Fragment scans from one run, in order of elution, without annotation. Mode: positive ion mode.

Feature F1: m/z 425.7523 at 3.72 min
187.001 (229), 188.102 (229), 188.145 (247), 241.005 (229), 261.969 (235), 262.125 (302), 272.037 (229), 280.871 (290), 282.004 (348), 287.152 (227), 321.141 (229), 369.183 (267), 372.985 (276), 403.211 (999)

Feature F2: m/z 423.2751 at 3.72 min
177.112 (999), 185.037 (528), 222.916 (402), 262.127 (666), 293.135 (471), 305.124 (431), 306.154 (637), 328.159 (408), 332.995 (471), 347.130 (666), 359.193 (649), 375.226 (459), 403.225 (477), 407.264 (465)

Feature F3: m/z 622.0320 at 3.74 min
278.929 (121), 290.009 (117), 298.962 (117), 310.957 (108), 339.134 (99), 350.996 (102), 374.912 (192), 402.419 (148), 482.030 (138), 489.901 (136), 502.172 (132), 540.012 (222), 591.895 (121), 622.037 (999)

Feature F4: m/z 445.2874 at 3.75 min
177.114 (999), 218.096 (536), 221.138 (542), 262.126 (621), 265.166 (670), 273.020 (573), 274.104 (566), 289.138 (615), 305.043 (901), 348.876 (664), 391.155 (573), 401.034 (530), 404.182 (566), 435.206 (658)

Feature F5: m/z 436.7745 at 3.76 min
224.143 (604), 238.091 (467), 264.931 (460), 269.835 (431), 280.965 (999), 294.821 (481), 298.824 (532), 305.165 (460), 343.930 (568), 356.251 (704), 357.231 (510), 393.222 (582), 396.992 (510), 402.969 (719)

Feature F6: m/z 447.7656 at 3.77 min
187.095 (739), 217.159 (848), 222.155 (982), 271.132 (999), 292.880 (722), 306.150 (806), 329.063 (764), 330.966 (755), 345.003 (722), 370.888 (730), 377.195 (714), 391.205 (747), 419.027 (856), 425.221 (814)

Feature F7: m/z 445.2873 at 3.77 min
214.903 (862), 233.061 (960), 281.932 (783), 284.141 (999), 287.306 (852), 292.874 (881), 307.164 (842), 343.156 (774), 375.194 (852), 415.252 (950), 425.738 (764), 426.225 (764), 429.431 (793), 435.233 (842)

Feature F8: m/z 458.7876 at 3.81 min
232.167 (528), 239.147 (851), 243.125 (528), 284.171 (619), 304.040 (633), 317.199 (584), 327.101 (739), 331.235 (689), 341.236 (577), 348.996 (682), 375.198 (556), 377.199 (619), 398.871 (999), 441.075 (591)

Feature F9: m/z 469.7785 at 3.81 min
177.123 (693), 240.108 (983), 263.116 (548), 284.134 (556), 295.084 (540), 299.007 (685), 302.914 (604), 328.003 (999), 339.942 (717), 364.962 (620), 365.149 (613), 375.195 (620), 390.954 (677), 419.244 (548)

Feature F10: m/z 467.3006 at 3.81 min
240.127 (779), 303.141 (446), 313.955 (539), 316.096 (659), 329.169 (513), 347.175 (446), 348.931 (786), 383.921 (460), 419.229 (999), 431.096 (613), 432.921 (493), 439.844 (593), 447.242 (873), 447.735 (500)

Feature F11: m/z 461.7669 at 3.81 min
175.106 (410), 212.958 (504), 238.935 (480), 243.067 (490), 248.959 (430), 258.034 (375), 266.861 (405), 266.953 (485), 278.918 (480), 302.145 (629), 304.145 (999), 351.162 (689), 360.897 (380), 409.024 (415)

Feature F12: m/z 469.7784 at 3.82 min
189.108 (801), 221.148 (623), 269.083 (595), 294.985 (609), 358.119 (719), 382.026 (759), 413.192 (595), 426.977 (630), 428.010 (643), 433.286 (719), 434.123 (677), 435.216 (999), 436.996 (691), 447.737 (602)

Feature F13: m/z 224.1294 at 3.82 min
182.111 (38), 183.091 (57), 194.087 (112), 195.087 (272), 196.091 (124), 196.169 (70), 207.073 (50), 224.129 (999)

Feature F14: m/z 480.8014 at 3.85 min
178.108 (457), 221.116 (429), 229.153 (435), 239.145 (536), 274.938 (440), 284.987 (491), 308.165 (463), 321.380 (440), 369.008 (497), 374.168 (423), 415.996 (514), 419.221 (999), 435.220 (474), 445.025 (423)

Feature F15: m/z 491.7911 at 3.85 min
239.147 (496), 262.144 (648), 293.925 (663), 304.742 (519), 319.206 (526), 327.196 (610), 349.182 (496), 381.251 (770), 419.227 (679), 425.184 (496), 448.996 (519), 463.240 (999), 469.252 (648), 482.272 (503)

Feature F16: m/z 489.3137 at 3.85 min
230.983 (916), 240.115 (641), 241.020 (999), 247.086 (882), 261.131 (624), 274.997 (624), 286.866 (774), 330.829 (899), 381.022 (674), 402.124 (966), 418.938 (849), 434.057 (624), 464.251 (649), 469.052 (649)

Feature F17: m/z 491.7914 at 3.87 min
177.115 (999), 189.046 (509), 217.098 (763), 232.927 (557), 308.731 (618), 340.100 (648), 342.990 (702), 376.190 (605), 412.936 (448), 419.238 (412), 437.255 (430), 456.982 (406), 470.136 (418), 472.891 (436)

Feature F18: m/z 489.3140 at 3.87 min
206.009 (581), 257.082 (656), 285.043 (581), 288.946 (574), 341.109 (760), 354.964 (663), 366.856 (611), 393.053 (924), 419.225 (559), 428.058 (604), 438.234 (552), 463.244 (567), 469.259 (679), 487.295 (999)

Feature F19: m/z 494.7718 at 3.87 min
175.053 (76), 216.172 (105), 219.059 (95), 330.062 (87), 424.442 (95), 461.301 (119), 470.250 (107), 491.184 (88), 491.265 (93), 491.396 (108), 491.762 (114), 492.263 (135), 492.763 (107), 494.768 (999)

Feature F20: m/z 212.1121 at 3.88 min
180.102 (265), 182.099 (937), 198.109 (390), 199.118 (999), 200.123 (546), 201.124 (414)

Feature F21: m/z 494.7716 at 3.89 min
175.034 (339), 297.024 (311), 337.103 (311), 339.223 (366), 349.035 (505), 351.881 (394), 386.172 (555), 387.011 (455), 392.217 (466), 396.783 (333), 434.136 (355), 435.928 (444), 436.896 (366), 492.258 (999)

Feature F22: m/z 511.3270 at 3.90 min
201.136 (716), 221.156 (671), 277.100 (999), 317.903 (760), 331.177 (552), 332.884 (671), 367.105 (552), 377.974 (604), 383.024 (552), 386.473 (626), 395.488 (686), 479.245 (686), 483.479 (768), 493.144 (604)

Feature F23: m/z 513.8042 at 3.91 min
221.150 (787), 242.990 (999), 312.969 (698), 322.864 (840), 345.012 (963), 350.174 (725), 362.938 (778), 365.200 (743), 415.148 (743), 433.479 (654), 453.193 (707), 463.259 (698), 491.771 (760), 507.282 (716)

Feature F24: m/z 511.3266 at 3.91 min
196.084 (968), 202.068 (730), 262.122 (753), 264.876 (676), 320.920 (930), 349.185 (999), 384.831 (761), 386.109 (776), 395.482 (745), 424.475 (661), 436.815 (768), 451.487 (638), 458.801 (630), 489.488 (684)

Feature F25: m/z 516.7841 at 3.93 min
240.996 (682), 247.043 (505), 326.235 (500), 339.104 (713), 345.164 (511), 354.942 (548), 355.023 (524), 400.888 (530), 424.476 (999), 442.507 (603), 443.081 (609), 513.761 (560), 515.283 (567), 516.782 (981)

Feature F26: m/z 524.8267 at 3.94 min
177.111 (535), 221.146 (619), 330.055 (632), 338.037 (509), 338.994 (612), 351.201 (599), 391.191 (999), 392.849 (503), 431.024 (483), 434.994 (586), 437.238 (490), 442.488 (677), 491.251 (690), 493.048 (658)

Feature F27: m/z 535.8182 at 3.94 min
199.094 (563), 251.958 (378), 262.128 (428), 265.170 (726), 287.142 (361), 307.175 (479), 310.199 (558), 435.218 (403), 479.227 (365), 507.278 (357), 513.274 (999), 523.283 (395)

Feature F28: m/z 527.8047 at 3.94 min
245.098 (802), 254.913 (786), 295.958 (982), 305.158 (761), 327.204 (778), 375.187 (999), 391.200 (884), 393.214 (794), 395.475 (704), 404.482 (704), 435.218 (835), 451.491 (770), 498.483 (802), 505.290 (753)

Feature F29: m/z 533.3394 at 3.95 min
177.111 (999), 210.121 (649), 217.110 (629), 240.996 (545), 284.141 (610), 312.958 (519), 352.888 (603), 355.217 (733), 370.020 (616), 381.994 (532), 391.151 (642), 393.214 (629), 422.852 (616), 510.312 (597)

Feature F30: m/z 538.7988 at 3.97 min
231.086 (274), 297.118 (294), 327.221 (339), 381.412 (335), 401.750 (253), 407.082 (253), 424.475 (301), 460.945 (257), 466.835 (257), 497.206 (277), 498.490 (253), 535.284 (304), 535.799 (287), 538.799 (999)

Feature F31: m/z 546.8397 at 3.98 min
223.152 (897), 248.893 (759), 292.927 (740), 330.936 (916), 345.106 (870), 390.165 (999), 399.932 (740), 439.368 (805), 440.964 (731), 463.257 (934), 492.010 (888), 511.242 (870), 527.043 (851), 545.221 (888)

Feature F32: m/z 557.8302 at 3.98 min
177.112 (288), 360.966 (293), 388.901 (479), 389.909 (259), 390.900 (735), 392.894 (372), 406.907 (999), 407.914 (368), 408.915 (409), 410.904 (254), 416.215 (380), 424.480 (370), 437.239 (370), 479.255 (322)

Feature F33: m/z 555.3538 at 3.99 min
177.111 (758), 199.123 (766), 221.141 (839), 240.114 (521), 243.149 (560), 265.164 (650), 283.173 (633), 388.892 (745), 390.919 (491), 406.903 (581), 407.914 (456), 408.909 (999), 456.140 (547), 523.263 (521)

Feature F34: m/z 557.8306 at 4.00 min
308.369 (635), 347.158 (493), 386.467 (729), 388.906 (621), 389.161 (567), 393.018 (540), 393.066 (628), 406.905 (594), 408.912 (500), 420.251 (567), 437.905 (574), 479.274 (506), 480.899 (513), 524.267 (999)

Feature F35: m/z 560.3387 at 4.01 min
194.018 (562), 247.941 (537), 300.990 (643), 388.705 (543), 424.478 (524), 431.936 (537), 433.484 (456), 459.218 (493), 508.507 (524), 522.966 (593), 557.303 (824), 557.810 (999), 557.845 (506), 558.313 (568)

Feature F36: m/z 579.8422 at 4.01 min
177.111 (705), 179.113 (375), 188.099 (538), 196.085 (425), 240.108 (999), 308.172 (402), 347.174 (398), 353.217 (560), 383.922 (398), 395.479 (429), 422.814 (515), 481.987 (389), 507.278 (438), 568.847 (456)

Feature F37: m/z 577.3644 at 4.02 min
199.126 (552), 200.139 (441), 243.122 (458), 287.157 (497), 323.139 (624), 331.208 (497), 353.227 (486), 391.197 (469), 455.175 (524), 475.959 (486), 479.256 (999), 488.020 (486), 544.092 (568), 575.796 (701)

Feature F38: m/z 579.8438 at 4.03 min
166.092 (678), 177.116 (540), 180.132 (528), 210.109 (999), 293.197 (597), 295.027 (578), 349.199 (804), 386.662 (559), 433.480 (597), 463.254 (565), 464.246 (553), 481.265 (804), 557.312 (528), 577.424 (603)

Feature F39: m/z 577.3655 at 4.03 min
199.128 (991), 221.143 (688), 223.156 (781), 364.280 (646), 373.232 (898), 373.885 (839), 375.198 (814), 424.480 (798), 444.867 (655), 474.289 (688), 479.268 (764), 508.310 (999), 535.835 (814), 569.310 (781)

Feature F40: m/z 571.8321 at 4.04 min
274.011 (651), 307.180 (651), 332.188 (612), 337.102 (573), 349.079 (666), 366.137 (635), 377.221 (782), 384.751 (999), 396.959 (635), 407.143 (643), 435.224 (604), 441.935 (635), 447.037 (767), 481.018 (612)

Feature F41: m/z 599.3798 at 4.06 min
177.113 (744), 188.100 (959), 221.138 (744), 232.125 (418), 243.123 (999), 261.133 (453), 270.825 (475), 316.906 (471), 327.207 (836), 337.110 (541), 338.969 (405), 439.854 (502), 503.335 (524), 534.013 (590)

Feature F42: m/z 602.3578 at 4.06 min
166.091 (430), 177.117 (999), 188.106 (536), 221.141 (514), 223.902 (318), 265.166 (315), 303.140 (312), 331.177 (379), 391.194 (370), 463.271 (344), 480.250 (498), 551.300 (482), 579.321 (482), 595.320 (360)

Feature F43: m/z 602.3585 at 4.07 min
166.102 (656), 199.129 (827), 347.039 (586), 414.471 (679), 415.257 (648), 427.962 (765), 437.231 (734), 437.403 (656), 478.498 (586), 479.251 (586), 530.863 (593), 532.920 (999), 596.347 (991), 602.365 (703)

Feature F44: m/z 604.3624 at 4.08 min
177.111 (407), 219.017 (352), 243.956 (388), 265.018 (463), 289.046 (375), 386.466 (370), 431.042 (324), 433.198 (555), 456.951 (495), 470.520 (463), 493.089 (361), 567.384 (393), 601.347 (407), 601.844 (999)

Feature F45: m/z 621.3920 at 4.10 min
177.110 (664), 188.107 (725), 199.092 (308), 221.138 (999), 246.976 (374), 265.163 (530), 356.995 (348), 394.983 (339), 440.984 (330), 442.059 (452), 507.781 (313), 512.972 (334), 563.142 (326), 576.986 (369)

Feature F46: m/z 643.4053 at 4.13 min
188.102 (679), 210.123 (927), 221.136 (815), 245.132 (735), 266.168 (823), 330.088 (631), 331.169 (999), 502.952 (695), 509.191 (599), 525.277 (631), 535.285 (647), 547.670 (703), 611.331 (735), 634.425 (679)

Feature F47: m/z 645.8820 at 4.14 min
177.114 (721), 188.103 (999), 309.200 (786), 312.013 (805), 327.977 (786), 403.850 (694), 412.847 (925), 443.913 (925), 450.957 (703), 462.664 (731), 502.996 (694), 514.968 (684), 546.230 (768), 629.065 (768)

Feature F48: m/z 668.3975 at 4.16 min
221.141 (999), 243.127 (422), 309.192 (609), 331.176 (357), 353.213 (333), 441.274 (532), 457.417 (439), 460.918 (374), 535.050 (341), 580.501 (378), 650.833 (329), 650.919 (524), 655.332 (361), 668.399 (361)

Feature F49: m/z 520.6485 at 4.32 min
193.923 (999), 198.099 (579), 219.124 (579), 251.144 (614), 336.183 (584), 349.186 (759), 358.143 (567), 372.231 (561), 376.465 (573), 405.077 (549), 413.292 (625), 451.488 (911), 456.102 (602), 482.492 (672)

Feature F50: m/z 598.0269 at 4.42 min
201.060 (633), 283.184 (597), 284.177 (927), 352.090 (639), 355.993 (597), 357.177 (661), 392.895 (762), 412.806 (589), 435.213 (625), 458.942 (826), 465.270 (647), 481.258 (985), 485.257 (683), 562.006 (999)

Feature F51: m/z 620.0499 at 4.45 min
173.001 (488), 175.087 (653), 177.112 (636), 199.095 (937), 265.163 (999), 266.168 (732), 377.211 (590), 419.923 (488), 508.569 (738), 510.594 (738), 521.069 (494), 541.137 (517), 568.285 (607), 595.323 (505)

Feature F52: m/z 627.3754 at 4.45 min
188.113 (999), 201.115 (508), 221.142 (937), 236.988 (593), 519.411 (801), 525.283 (863), 535.287 (480), 537.263 (559), 582.856 (497), 595.002 (847), 597.358 (463), 605.897 (581), 614.373 (474), 617.353 (598)

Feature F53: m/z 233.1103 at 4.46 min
186.118 (75), 233.110 (999)

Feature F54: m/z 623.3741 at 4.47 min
177.112 (514), 205.141 (496), 221.147 (736), 265.047 (479), 283.177 (999), 360.015 (566), 405.217 (590), 434.211 (467), 456.679 (479), 507.291 (461), 547.090 (555), 579.286 (444), 601.311 (555), 613.324 (444)

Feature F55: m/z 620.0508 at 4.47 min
175.084 (999), 177.115 (906), 221.145 (710), 243.147 (794), 252.931 (747), 277.032 (775), 283.112 (896), 356.949 (775), 447.000 (943), 463.279 (812), 466.143 (738), 526.677 (765), 558.874 (803), 568.305 (738)

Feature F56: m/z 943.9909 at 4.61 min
175.037 (102), 361.980 (116), 424.473 (115), 427.069 (121), 428.850 (125), 475.921 (109), 482.997 (113), 507.497 (124), 555.205 (109), 569.029 (119), 778.631 (103), 872.967 (102), 935.580 (106), 944.000 (999)

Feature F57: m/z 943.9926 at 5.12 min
194.863 (77), 372.094 (78), 424.467 (84), 442.478 (75), 514.024 (76), 517.534 (120), 544.985 (86), 550.946 (104), 595.138 (92), 620.987 (76), 678.947 (84), 832.005 (77), 902.010 (90), 943.991 (999)

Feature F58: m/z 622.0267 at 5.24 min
236.913 (141), 284.195 (142), 284.687 (165), 313.686 (158), 315.146 (112), 342.936 (117), 360.957 (128), 389.163 (125), 423.019 (120), 444.202 (110), 448.948 (113), 558.009 (151), 575.680 (196), 622.033 (999)

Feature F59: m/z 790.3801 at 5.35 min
233.117 (32), 267.120 (382), 268.123 (102), 285.129 (39), 369.169 (96), 370.168 (28), 387.180 (999), 388.180 (175), 389.179 (41), 409.162 (724), 457.012 (26), 538.209 (31), 631.078 (26), 634.891 (29)

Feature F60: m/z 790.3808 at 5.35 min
193.068 (119), 243.967 (90), 249.160 (132), 267.123 (223), 268.129 (205), 281.102 (119), 317.094 (102), 387.179 (727), 387.244 (103), 409.166 (999), 498.024 (90), 568.997 (102), 644.950 (105), 675.052 (87)

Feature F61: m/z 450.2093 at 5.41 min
188.142 (519), 189.142 (168), 204.987 (161), 212.086 (163), 234.145 (134), 270.150 (468), 271.156 (141), 298.022 (134), 330.176 (340), 331.166 (332), 337.200 (156), 390.190 (999), 391.205 (149), 450.207 (542)

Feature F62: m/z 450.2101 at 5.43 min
188.141 (367), 191.069 (136), 233.066 (141), 239.014 (126), 251.047 (126), 285.015 (145), 315.127 (140), 330.170 (690), 336.900 (171), 367.250 (136), 390.188 (999), 391.200 (243), 447.286 (156), 448.300 (113)

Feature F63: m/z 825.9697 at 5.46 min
181.972 (159), 199.090 (206), 320.235 (161), 404.885 (215), 448.838 (150), 485.101 (125), 550.205 (179), 564.040 (176), 569.446 (221), 578.626 (123), 592.454 (123), 636.143 (147), 672.967 (145), 825.960 (999)

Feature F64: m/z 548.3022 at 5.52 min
167.939 (128), 199.121 (315), 202.040 (121), 284.962 (132), 308.073 (132), 330.175 (135), 350.187 (441), 351.194 (116), 360.881 (135), 422.116 (116), 423.218 (999), 424.221 (146), 449.191 (119), 485.830 (179)

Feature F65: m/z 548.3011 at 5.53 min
199.123 (536), 200.126 (165), 219.170 (136), 309.020 (130), 330.163 (472), 350.185 (170), 368.989 (114), 371.011 (159), 389.096 (123), 423.215 (999), 424.226 (382), 425.236 (133), 430.215 (216), 508.905 (130)

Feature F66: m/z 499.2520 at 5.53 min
266.956 (200), 270.246 (161), 287.009 (62), 315.155 (130), 326.021 (122), 337.202 (78), 359.021 (75), 363.120 (114), 415.068 (80), 416.971 (89), 431.184 (90), 441.229 (98), 457.656 (76), 499.251 (999)

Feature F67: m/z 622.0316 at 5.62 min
185.134 (190), 263.092 (138), 283.180 (112), 323.197 (218), 347.124 (127), 384.225 (125), 405.182 (109), 410.993 (120), 443.094 (117), 476.088 (109), 513.163 (156), 578.995 (111), 601.051 (120), 622.035 (999)

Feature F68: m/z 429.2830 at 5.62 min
206.149 (92), 207.059 (64), 222.002 (74), 225.150 (91), 230.974 (75), 245.985 (81), 250.971 (75), 254.086 (65), 255.081 (93), 275.006 (126), 309.830 (66), 339.228 (91), 387.231 (88), 429.280 (999)

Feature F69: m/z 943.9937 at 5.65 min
333.142 (141), 357.183 (141), 368.972 (151), 542.042 (179), 586.024 (117), 604.230 (147), 646.424 (160), 648.430 (128), 673.005 (109), 682.625 (144), 725.962 (139), 879.026 (116), 886.378 (116), 943.994 (999)

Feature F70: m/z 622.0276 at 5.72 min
208.060 (138), 245.160 (402), 287.137 (181), 331.002 (244), 359.939 (217), 382.662 (181), 388.013 (141), 404.155 (139), 409.173 (386), 414.789 (154), 416.105 (203), 529.282 (141), 619.139 (156), 622.027 (999)

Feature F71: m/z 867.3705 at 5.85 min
295.089 (51), 338.022 (47), 437.194 (73), 438.198 (68), 453.166 (999), 453.224 (83), 454.167 (228), 455.170 (119), 532.226 (47), 568.539 (92), 636.971 (49), 638.301 (46), 651.016 (51), 727.188 (49)

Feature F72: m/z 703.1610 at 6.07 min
169.070 (159), 211.149 (128), 263.075 (150), 323.113 (106), 337.101 (230), 381.134 (245), 389.042 (156), 391.052 (107), 407.056 (999), 408.063 (283), 409.056 (277), 444.089 (105), 529.789 (109), 676.335 (115)

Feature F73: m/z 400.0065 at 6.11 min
174.036 (205), 190.871 (74), 200.040 (982), 201.048 (163), 219.174 (76), 233.019 (999), 234.025 (330), 235.025 (245), 245.198 (108), 250.186 (91), 288.034 (96), 332.861 (79), 379.306 (103), 380.317 (83)

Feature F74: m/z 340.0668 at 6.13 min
167.993 (353), 169.988 (154), 188.052 (277), 206.009 (999), 207.011 (454), 248.019 (893), 249.028 (144), 256.261 (268), 276.016 (237), 280.048 (918), 281.052 (153), 281.151 (149), 282.273 (248), 308.045 (141)

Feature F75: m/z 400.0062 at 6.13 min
166.986 (53), 168.006 (50), 200.039 (368), 201.046 (84), 233.020 (999), 234.023 (211), 235.016 (108), 253.778 (57), 272.104 (50), 315.129 (59), 320.185 (57), 335.197 (57), 379.310 (90), 380.319 (58)

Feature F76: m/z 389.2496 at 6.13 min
175.015 (110), 222.003 (85), 222.925 (91), 224.125 (117), 233.185 (103), 235.105 (84), 255.946 (77), 283.130 (115), 328.220 (81), 332.976 (81), 366.959 (93), 367.013 (79), 372.239 (99), 389.249 (999)

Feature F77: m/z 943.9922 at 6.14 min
256.955 (93), 296.815 (94), 436.990 (117), 490.504 (104), 549.238 (90), 570.965 (147), 577.926 (113), 589.023 (143), 636.591 (108), 780.451 (119), 818.981 (93), 824.924 (98), 835.131 (92), 943.991 (999)

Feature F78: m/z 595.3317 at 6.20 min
164.083 (121), 221.141 (68), 317.141 (487), 318.144 (69), 319.105 (72), 324.217 (72), 335.153 (876), 337.144 (71), 345.960 (69), 353.165 (999), 354.171 (215), 445.035 (82), 539.256 (136), 575.013 (84)

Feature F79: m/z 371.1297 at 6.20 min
222.051 (100), 237.075 (61), 244.856 (64), 271.072 (74), 271.155 (72), 281.088 (87), 291.161 (65), 307.280 (77), 317.140 (227), 335.151 (999), 336.158 (166), 352.299 (83), 353.163 (724), 354.171 (189)

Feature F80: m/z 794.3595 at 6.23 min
287.147 (53), 292.200 (163), 293.210 (67), 408.265 (59), 466.674 (49), 498.294 (52), 516.235 (49), 524.352 (56), 614.295 (68), 674.323 (73), 675.316 (82), 734.334 (471), 735.335 (334), 794.357 (999)

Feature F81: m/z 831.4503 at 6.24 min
315.120 (35), 347.386 (31), 554.268 (37), 555.278 (344), 556.283 (131), 557.287 (53), 571.384 (32), 573.289 (331), 574.288 (135), 591.298 (999), 592.303 (307), 593.308 (90), 595.269 (40), 609.300 (74)

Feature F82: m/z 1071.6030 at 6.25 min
553.340 (41), 555.276 (336), 556.287 (109), 573.287 (388), 574.312 (60), 575.287 (57), 591.298 (999), 592.297 (268), 593.300 (79), 595.301 (49), 813.445 (52), 831.446 (100), 832.449 (79), 1069.440 (61)

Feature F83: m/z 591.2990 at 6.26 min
268.924 (81), 297.123 (97), 298.070 (74), 315.130 (103), 333.138 (103), 351.146 (314), 369.156 (126), 395.089 (67), 465.004 (82), 555.275 (367), 556.287 (185), 573.288 (360), 574.296 (112), 591.298 (999)

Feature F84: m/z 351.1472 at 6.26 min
207.116 (43), 223.091 (66), 225.106 (43), 233.066 (43), 289.211 (59), 290.960 (51), 294.924 (64), 297.117 (97), 308.955 (78), 315.127 (146), 316.129 (40), 331.214 (69), 333.145 (211), 351.148 (999)

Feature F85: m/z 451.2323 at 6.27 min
177.053 (36), 211.026 (50), 218.116 (40), 297.106 (54), 299.118 (42), 332.003 (54), 349.172 (50), 368.002 (42), 378.234 (60), 392.184 (106), 406.207 (43), 406.277 (62), 418.268 (46), 451.229 (999)

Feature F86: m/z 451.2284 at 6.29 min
210.097 (110), 214.135 (116), 225.098 (118), 242.128 (136), 243.128 (182), 268.111 (197), 297.184 (241), 324.212 (163), 350.187 (365), 353.245 (999), 354.248 (380), 369.179 (123), 449.317 (109), 451.230 (554)

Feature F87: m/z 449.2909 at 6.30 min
162.072 (72), 199.160 (66), 225.106 (165), 242.128 (567), 268.108 (490), 269.112 (86), 285.136 (174), 324.206 (997), 325.205 (303), 350.184 (999), 351.184 (256), 353.246 (724), 367.211 (248), 368.215 (127)

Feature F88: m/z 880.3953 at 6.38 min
208.126 (125), 354.242 (180), 470.753 (123), 615.002 (130), 628.972 (132), 635.332 (127), 640.315 (224), 659.942 (132), 686.897 (135), 730.037 (133), 771.976 (154), 820.369 (348), 821.385 (190), 880.388 (999)

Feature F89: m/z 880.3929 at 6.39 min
283.994 (101), 303.178 (86), 396.354 (94), 461.069 (92), 559.032 (116), 710.012 (113), 741.039 (136), 762.273 (99), 788.123 (90), 820.376 (697), 821.396 (175), 822.358 (127), 865.055 (109), 880.391 (999)

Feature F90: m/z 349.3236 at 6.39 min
182.978 (74), 207.085 (46), 219.078 (55), 266.158 (59), 274.947 (61), 305.290 (95), 325.224 (70), 332.223 (80), 349.322 (999)

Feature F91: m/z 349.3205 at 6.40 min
176.087 (74), 211.107 (59), 252.989 (59), 259.971 (54), 305.291 (55), 324.149 (61), 330.209 (43), 331.157 (46), 347.309 (115), 349.324 (999)

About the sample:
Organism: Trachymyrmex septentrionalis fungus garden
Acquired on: maXis
Extract: dichloromethane/methanol
Material: fungus garden
Method: C18 reversed phase, ESI, maXis Q-TOF
Study: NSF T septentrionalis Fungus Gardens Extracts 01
